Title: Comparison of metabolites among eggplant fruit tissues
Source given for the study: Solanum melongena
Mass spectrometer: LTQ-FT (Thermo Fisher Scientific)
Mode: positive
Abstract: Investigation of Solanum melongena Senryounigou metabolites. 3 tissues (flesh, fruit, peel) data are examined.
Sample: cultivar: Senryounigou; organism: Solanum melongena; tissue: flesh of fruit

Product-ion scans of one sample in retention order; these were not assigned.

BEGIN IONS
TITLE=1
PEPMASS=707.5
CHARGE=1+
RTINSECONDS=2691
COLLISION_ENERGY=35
317.4 3
577.5 4
595.6 100
596.5 18
689.4 2
END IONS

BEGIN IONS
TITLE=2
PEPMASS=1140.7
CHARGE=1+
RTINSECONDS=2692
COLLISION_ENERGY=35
1010.6 5
1011.7 3
1053.6 5
1081.7 100
1082.7 60
1083.6 22
1084.9 6
1111.9 2
1121.6 38
1122.7 23
1123.8 8
1124.7 2
END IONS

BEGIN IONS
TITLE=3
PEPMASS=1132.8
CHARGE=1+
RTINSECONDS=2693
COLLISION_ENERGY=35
665.4 2
1043.7 3
1101.5 100
1102.5 4
END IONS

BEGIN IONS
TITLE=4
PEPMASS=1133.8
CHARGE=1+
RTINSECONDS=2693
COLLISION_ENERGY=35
665.4 2
1101.5 100
1102.5 49
END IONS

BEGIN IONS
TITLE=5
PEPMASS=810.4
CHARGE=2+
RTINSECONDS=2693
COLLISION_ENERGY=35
666.1 17
667.1 5
680.1 55
681.0 12
722.4 8
723.1 7
727.7 8
736.8 100
738.1 7
788.1 19
793.2 5
1065.5 6
1066.5 4
1164.6 19
1165.6 11
1166.5 4
1221.7 6
1222.7 6
END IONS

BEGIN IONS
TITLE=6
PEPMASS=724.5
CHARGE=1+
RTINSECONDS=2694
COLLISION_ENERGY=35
595.5 100
596.5 5
597.4 3
705.5 4
707.3 27
END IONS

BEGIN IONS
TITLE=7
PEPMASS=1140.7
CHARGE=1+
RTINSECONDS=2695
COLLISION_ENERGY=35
914.5 2
1010.6 5
1053.6 3
1081.7 100
1082.7 59
1083.7 21
1084.7 6
1111.7 4
1121.7 35
1122.7 22
1123.7 12
1124.7 2
END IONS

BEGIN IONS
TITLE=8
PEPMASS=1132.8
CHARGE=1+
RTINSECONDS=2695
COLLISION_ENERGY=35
665.3 4
1043.5 2
1101.5 100
1102.5 2
END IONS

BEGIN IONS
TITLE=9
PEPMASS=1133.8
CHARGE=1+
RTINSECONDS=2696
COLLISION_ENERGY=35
1043.4 3
1044.5 3
1101.5 100
1102.5 48
END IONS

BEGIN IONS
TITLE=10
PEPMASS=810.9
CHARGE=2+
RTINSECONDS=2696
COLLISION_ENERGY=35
666.1 19
680.1 66
681.0 12
722.6 13
727.8 4
736.6 100
737.6 19
787.9 10
788.6 12
793.2 10
794.1 4
994.6 4
1065.5 10
1066.5 6
1164.5 17
1165.6 15
1221.6 9
1222.6 6
END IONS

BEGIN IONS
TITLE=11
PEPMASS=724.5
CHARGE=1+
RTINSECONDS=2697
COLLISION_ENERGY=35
317.3 3
595.5 100
596.6 5
597.5 3
706.6 2
707.4 22
END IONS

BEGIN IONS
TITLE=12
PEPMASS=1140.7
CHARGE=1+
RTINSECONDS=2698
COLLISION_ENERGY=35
1010.6 3
1011.7 3
1053.7 4
1081.7 100
1082.7 56
1083.6 21
1084.7 7
1121.6 40
1122.7 25
1123.7 8
1124.8 3
END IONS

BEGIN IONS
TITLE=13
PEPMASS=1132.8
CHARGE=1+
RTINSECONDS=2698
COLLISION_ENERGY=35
665.4 3
1043.5 3
1083.6 2
1101.5 100
1102.5 4
END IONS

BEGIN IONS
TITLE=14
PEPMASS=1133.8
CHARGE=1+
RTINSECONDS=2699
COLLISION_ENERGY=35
1043.4 3
1101.4 100
1102.5 54
END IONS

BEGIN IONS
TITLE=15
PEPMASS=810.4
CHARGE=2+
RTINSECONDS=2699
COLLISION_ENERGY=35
665.9 9
666.6 10
680.0 53
681.0 9
722.6 12
736.6 100
737.6 18
788.0 20
789.0 6
793.3 5
994.6 4
1065.5 9
1066.6 4
1164.6 20
1165.5 13
1166.6 4
1221.6 9
1222.6 5
END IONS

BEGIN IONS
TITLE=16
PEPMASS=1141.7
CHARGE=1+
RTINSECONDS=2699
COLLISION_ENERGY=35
914.6 2
1010.6 3
1011.6 3
1053.7 4
1081.6 100
1082.7 61
1083.7 26
1084.7 7
1111.6 2
1112.7 2
1121.7 36
1122.7 23
1123.7 11
1124.8 2
END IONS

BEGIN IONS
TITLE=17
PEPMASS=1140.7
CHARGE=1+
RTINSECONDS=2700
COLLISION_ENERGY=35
1010.6 5
1011.6 3
1053.5 4
1081.7 100
1082.7 49
1083.7 22
1084.7 7
1111.7 3
1121.6 40
1122.7 22
1123.7 6
1124.8 3
END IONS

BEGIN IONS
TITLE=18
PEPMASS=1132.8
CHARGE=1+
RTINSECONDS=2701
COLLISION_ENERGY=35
665.3 3
1043.4 2
1101.5 100
1102.5 5
END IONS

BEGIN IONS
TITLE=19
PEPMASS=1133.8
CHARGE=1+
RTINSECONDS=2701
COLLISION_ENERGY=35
1043.4 2
1101.5 100
1102.5 37
END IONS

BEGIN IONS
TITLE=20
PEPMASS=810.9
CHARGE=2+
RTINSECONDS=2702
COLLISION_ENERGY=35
665.9 10
666.6 11
679.8 35
680.5 36
722.7 18
727.8 8
736.6 100
737.5 17
788.2 19
789.2 5
793.2 12
994.5 5
1065.4 11
1066.6 5
1164.6 20
1165.7 13
1221.6 10
1222.6 6
END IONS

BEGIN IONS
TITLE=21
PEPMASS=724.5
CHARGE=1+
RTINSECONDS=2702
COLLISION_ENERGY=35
595.5 100
596.5 6
597.5 3
706.9 6
707.5 22
END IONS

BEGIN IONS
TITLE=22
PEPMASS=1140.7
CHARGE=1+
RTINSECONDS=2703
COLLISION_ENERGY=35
1010.6 4
1011.7 3
1053.7 4
1081.7 100
1082.7 58
1083.7 17
1084.6 6
1111.8 2
1121.7 37
1122.7 22
1123.7 10
END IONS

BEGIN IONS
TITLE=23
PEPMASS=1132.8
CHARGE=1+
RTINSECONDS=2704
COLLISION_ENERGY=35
665.3 3
1043.3 3
1101.4 100
1102.5 3
END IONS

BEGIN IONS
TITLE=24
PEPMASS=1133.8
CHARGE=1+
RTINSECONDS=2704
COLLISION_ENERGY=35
1043.7 4
1044.8 3
1100.9 5
1101.5 100
1102.5 56
END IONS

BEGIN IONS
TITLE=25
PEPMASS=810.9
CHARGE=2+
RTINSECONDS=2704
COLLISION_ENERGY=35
665.9 9
666.6 12
680.0 56
681.0 13
722.4 10
723.1 15
728.2 5
736.7 100
737.6 19
788.1 14
789.1 5
793.4 7
1065.5 7
1066.4 5
1164.6 18
1165.6 11
1221.7 9
1222.6 5
END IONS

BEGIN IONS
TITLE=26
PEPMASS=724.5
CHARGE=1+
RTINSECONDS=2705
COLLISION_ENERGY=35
595.5 100
596.5 8
597.5 2
705.3 3
706.6 2
707.5 22
END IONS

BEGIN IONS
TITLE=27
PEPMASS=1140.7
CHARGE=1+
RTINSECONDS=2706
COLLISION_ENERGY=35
1010.6 5
1053.8 4
1081.6 100
1082.7 55
1083.7 27
1084.7 6
1111.7 3
1112.7 2
1121.6 36
1122.7 25
1123.7 8
1124.6 2
END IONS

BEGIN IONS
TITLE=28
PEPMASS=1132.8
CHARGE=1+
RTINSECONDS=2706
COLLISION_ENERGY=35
665.2 2
1043.3 4
1101.4 100
1102.7 4
END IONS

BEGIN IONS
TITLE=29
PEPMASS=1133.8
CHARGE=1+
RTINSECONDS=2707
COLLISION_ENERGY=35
1101.5 100
1102.5 46
END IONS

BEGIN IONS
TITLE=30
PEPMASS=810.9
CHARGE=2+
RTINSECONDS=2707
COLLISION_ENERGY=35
308.3 7
666.1 24
679.8 56
680.6 57
722.3 8
722.9 10
727.7 11
736.4 100
737.1 77
788.3 20
793.2 14
1065.5 14
1066.5 7
1164.6 34
1165.6 21
1166.7 7
1221.7 12
1222.6 13
END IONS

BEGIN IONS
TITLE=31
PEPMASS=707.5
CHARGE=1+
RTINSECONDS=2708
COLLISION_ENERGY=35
317.2 3
577.4 3
595.5 100
596.5 27
END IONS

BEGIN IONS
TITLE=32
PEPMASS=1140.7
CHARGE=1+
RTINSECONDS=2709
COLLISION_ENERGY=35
1010.5 4
1053.6 4
1054.6 4
1081.6 100
1082.7 57
1083.7 20
1084.7 5
1111.7 3
1121.7 37
1122.7 22
1123.7 9
1124.6 2
END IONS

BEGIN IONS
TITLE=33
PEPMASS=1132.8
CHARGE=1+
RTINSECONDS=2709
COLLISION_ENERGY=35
665.3 2
1043.6 4
1083.6 3
1100.9 6
1101.5 100
1102.7 4
END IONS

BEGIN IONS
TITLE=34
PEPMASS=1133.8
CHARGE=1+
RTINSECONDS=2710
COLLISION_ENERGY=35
665.4 3
1043.5 2
1100.9 6
1101.5 100
1102.5 54
END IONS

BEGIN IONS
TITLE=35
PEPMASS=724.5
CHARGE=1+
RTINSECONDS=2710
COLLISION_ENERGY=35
317.3 2
595.5 100
596.4 5
597.5 4
706.6 2
707.4 16
END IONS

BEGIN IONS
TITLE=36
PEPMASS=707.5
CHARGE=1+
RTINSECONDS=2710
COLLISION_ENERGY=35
317.4 4
335.2 2
595.5 100
596.5 26
END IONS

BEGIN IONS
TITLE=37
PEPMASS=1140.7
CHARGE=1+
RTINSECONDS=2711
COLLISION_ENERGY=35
1010.6 6
1011.7 3
1053.7 3
1054.6 2
1081.7 100
1082.7 60
1083.6 22
1084.7 4
1121.7 38
1122.7 24
1123.7 7
1124.7 3
END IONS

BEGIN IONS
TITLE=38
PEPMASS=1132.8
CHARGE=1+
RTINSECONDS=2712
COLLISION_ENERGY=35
665.5 3
1043.4 4
1101.5 100
1102.6 4
END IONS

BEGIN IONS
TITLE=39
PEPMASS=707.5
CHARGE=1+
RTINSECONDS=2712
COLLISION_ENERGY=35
317.2 4
595.5 100
596.5 17
END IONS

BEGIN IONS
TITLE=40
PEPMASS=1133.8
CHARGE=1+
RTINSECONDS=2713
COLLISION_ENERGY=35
1043.5 2
1101.5 100
1102.6 56
END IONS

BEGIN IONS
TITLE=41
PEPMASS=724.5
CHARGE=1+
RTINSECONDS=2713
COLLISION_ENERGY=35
595.5 100
596.5 5
597.5 3
705.4 2
706.9 7
707.5 15
END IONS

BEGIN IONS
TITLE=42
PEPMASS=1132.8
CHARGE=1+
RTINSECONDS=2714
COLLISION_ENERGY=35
665.4 3
1043.5 4
1101.4 100
1102.6 4
END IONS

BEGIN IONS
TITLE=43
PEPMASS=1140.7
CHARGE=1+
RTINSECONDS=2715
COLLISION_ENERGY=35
1010.6 4
1011.6 3
1053.7 4
1054.7 2
1081.0 5
1081.6 100
1082.7 55
1083.7 23
1084.7 7
1111.7 3
1121.6 37
1122.7 23
1123.7 12
1124.7 3
END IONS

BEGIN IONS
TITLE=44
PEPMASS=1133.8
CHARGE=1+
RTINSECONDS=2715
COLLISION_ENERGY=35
1043.5 3
1044.5 2
1101.5 100
1102.5 40
END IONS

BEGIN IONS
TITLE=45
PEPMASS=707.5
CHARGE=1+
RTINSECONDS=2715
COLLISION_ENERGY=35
317.3 4
521.5 2
577.4 4
595.5 100
596.5 21
END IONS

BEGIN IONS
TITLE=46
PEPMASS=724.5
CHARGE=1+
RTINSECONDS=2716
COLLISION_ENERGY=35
317.3 2
595.5 100
596.6 5
707.4 21
END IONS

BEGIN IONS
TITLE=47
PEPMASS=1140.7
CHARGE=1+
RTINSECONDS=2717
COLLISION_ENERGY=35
1010.5 3
1053.6 4
1054.7 2
1081.7 100
1082.7 49
1083.7 21
1084.7 6
1111.7 3
1121.7 35
1122.7 20
1123.7 9
1124.7 2
END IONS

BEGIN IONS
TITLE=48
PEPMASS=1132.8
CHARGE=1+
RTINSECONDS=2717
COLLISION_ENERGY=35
1043.5 5
1101.4 100
1102.5 4
END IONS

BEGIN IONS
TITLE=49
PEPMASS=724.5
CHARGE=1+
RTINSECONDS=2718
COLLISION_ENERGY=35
317.4 3
595.5 100
596.6 4
707.3 22
END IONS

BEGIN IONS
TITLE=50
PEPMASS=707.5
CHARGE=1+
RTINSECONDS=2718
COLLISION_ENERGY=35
317.2 4
544.6 2
595.5 100
596.6 19
END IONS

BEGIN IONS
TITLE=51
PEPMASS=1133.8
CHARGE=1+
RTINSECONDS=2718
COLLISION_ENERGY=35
1043.5 3
1101.5 100
1102.5 47
END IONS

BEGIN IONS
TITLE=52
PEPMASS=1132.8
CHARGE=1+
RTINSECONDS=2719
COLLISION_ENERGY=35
665.3 2
1043.6 4
1101.5 100
1102.5 4
END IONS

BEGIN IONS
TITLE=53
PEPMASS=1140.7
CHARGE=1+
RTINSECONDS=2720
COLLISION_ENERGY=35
879.5 3
1010.7 3
1011.8 2
1053.6 3
1054.8 2
1081.7 100
1082.7 57
1083.6 22
1084.7 6
1111.8 3
1121.7 39
1122.7 19
1123.8 11
1124.7 3
END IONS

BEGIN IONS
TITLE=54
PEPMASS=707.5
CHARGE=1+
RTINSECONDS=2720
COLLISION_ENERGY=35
317.4 4
577.5 2
595.5 100
596.5 18
END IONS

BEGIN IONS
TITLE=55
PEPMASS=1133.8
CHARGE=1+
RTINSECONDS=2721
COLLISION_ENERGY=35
1043.3 3
1101.4 100
1102.5 50
END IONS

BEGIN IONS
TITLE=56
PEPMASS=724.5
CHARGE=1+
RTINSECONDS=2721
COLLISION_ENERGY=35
595.5 100
596.5 5
597.4 2
706.9 3
707.6 20
END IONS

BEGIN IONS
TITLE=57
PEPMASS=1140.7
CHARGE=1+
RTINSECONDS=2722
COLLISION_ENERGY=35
1010.5 4
1011.5 3
1053.7 4
1054.7 2
1081.6 100
1082.7 55
1083.7 22
1084.7 7
1111.7 2
1121.6 36
1122.6 20
1123.7 7
1124.7 4
END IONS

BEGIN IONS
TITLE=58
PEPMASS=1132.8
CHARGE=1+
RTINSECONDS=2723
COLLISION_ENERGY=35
665.4 3
892.2 2
1043.4 3
1101.5 100
1102.4 2
END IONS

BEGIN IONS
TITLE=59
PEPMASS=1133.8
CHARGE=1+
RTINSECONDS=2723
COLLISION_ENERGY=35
665.4 2
1043.5 4
1044.6 3
1101.5 100
1102.5 57
END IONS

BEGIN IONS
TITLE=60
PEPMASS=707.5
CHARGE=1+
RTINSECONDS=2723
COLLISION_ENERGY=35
317.4 4
577.5 3
595.5 100
596.5 25
END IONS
